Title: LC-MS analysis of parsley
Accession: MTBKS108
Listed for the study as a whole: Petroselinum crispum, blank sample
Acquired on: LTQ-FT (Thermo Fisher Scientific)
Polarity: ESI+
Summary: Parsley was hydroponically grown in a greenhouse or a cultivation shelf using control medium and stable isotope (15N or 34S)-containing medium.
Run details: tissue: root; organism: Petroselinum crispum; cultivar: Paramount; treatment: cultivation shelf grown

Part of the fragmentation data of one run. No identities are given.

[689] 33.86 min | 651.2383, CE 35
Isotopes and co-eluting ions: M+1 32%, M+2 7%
peaks = [(188.0707,27),(205.0973,100),(338.9592,4),(394.9224,8),(481.1390,8),(482.1001,3),(516.9740,11),(518.4673,5),(519.2133,6),(520.3469,4),(535.8198,2),(560.3301,5),(561.1965,6),(562.0782,6),(562.5203,4),(612.6490,11),(614.2969,5),(614.7480,9)]

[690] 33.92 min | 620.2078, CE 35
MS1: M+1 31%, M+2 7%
peaks = [(254.0663,100),(395.4558,8),(397.1116,10),(416.1182,28),(483.0750,6),(483.7296,12),(517.5433,7),(517.7214,32),(518.0955,12),(518.4622,14),(520.0854,7),(520.3439,6),(560.3252,16),(561.1960,17),(562.9579,22),(614.3201,24),(614.7445,27),(615.3398,6)]

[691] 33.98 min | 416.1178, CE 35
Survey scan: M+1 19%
peaks = [(104.8611,12),(110.9417,13),(153.9993,13),(154.0177,29),(171.2116,16),(187.0150,16),(192.8732,19),(214.0182,25),(249.1237,44),(250.3091,13),(251.1619,14),(253.9613,15),(254.0664,92),(269.3123,14),(345.0825,100),(385.1581,12),(385.2020,12),(394.9233,44)]

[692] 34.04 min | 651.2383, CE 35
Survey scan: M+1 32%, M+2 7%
peaks = [(188.0705,25),(205.0972,100),(482.1034,8),(483.7267,17),(502.6635,10),(515.0897,9),(518.4654,18),(518.8362,14),(519.2090,7),(520.2010,7),(520.3365,11),(522.2280,10),(552.9533,7),(560.3260,16),(562.0748,23),(612.6541,21),(614.3246,49),(614.7429,28)]

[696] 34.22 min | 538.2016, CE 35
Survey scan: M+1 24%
peaks = [(207.0659,4),(261.0763,3),(285.0607,5),(313.0923,41),(327.0730,7),(345.0823,26),(353.0871,21),(359.1339,100),(363.0923,8),(381.1039,4),(389.1090,7),(406.1342,4),(467.1193,2),(494.8770,2),(516.9741,3),(523.7614,2)]

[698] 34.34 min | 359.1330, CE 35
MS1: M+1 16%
peaks = [(151.0392,3),(295.0809,5),(313.0919,100),(341.1025,4)]

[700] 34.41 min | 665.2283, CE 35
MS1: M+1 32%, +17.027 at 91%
peaks = [(214.8683,24),(394.8886,24),(394.9445,100),(481.1362,84),(516.9725,58),(518.0991,67),(519.2163,63),(519.5935,56),(519.9381,27),(520.2255,24),(520.3439,35),(556.4356,25),(560.3224,25),(560.5607,23),(612.3149,28),(612.6474,86),(614.7451,96),(615.8025,43)]

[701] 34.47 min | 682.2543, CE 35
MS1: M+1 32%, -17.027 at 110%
peaks = [(214.2449,17),(392.4507,23),(394.9363,30),(483.7245,43),(485.1757,28),(516.9757,26),(517.5934,21),(517.7248,48),(542.7268,17),(547.3626,18),(560.3265,54),(561.1983,63),(562.0870,27),(562.9570,63),(575.4056,17),(610.5658,35),(614.3314,100),(614.7477,71)]

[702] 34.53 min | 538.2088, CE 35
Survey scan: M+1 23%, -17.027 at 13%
peaks = [(225.2039,5),(313.0920,41),(327.0704,9),(345.0826,38),(353.0869,35),(359.1337,100),(361.1835,11),(363.0930,14),(381.1032,8),(389.1109,10),(394.9395,22),(406.1352,13),(479.8498,7),(481.1368,16),(481.7786,10),(483.7266,12),(518.0987,6),(519.2159,9)]

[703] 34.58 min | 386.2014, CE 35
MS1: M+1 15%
peaks = [(124.1546,12),(158.9697,10),(209.9828,14),(237.0728,12),(237.1325,16),(237.1439,9),(259.0812,39),(295.1025,100),(322.3014,10),(322.3797,10)]

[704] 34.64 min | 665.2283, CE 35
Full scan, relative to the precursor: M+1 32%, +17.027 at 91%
peaks = [(378.7857,23),(394.9258,31),(482.1039,47),(488.5976,29),(515.5091,28),(516.9744,57),(517.7215,61),(518.8394,47),(519.5908,52),(520.2212,33),(560.3260,38),(560.7581,38),(562.5137,35),(562.9568,48),(614.3233,100),(614.7399,48),(615.7954,30),(620.7922,23)]

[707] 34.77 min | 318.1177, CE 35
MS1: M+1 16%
peaks = [(92.9055,42),(113.8408,35),(113.8463,41),(134.1385,40),(134.1549,57),(134.1578,42),(155.9231,37),(158.1161,37),(158.9073,35),(172.0940,35),(186.0974,43),(207.8011,47),(224.1553,58),(290.1027,100),(307.1436,43),(307.1787,41)]
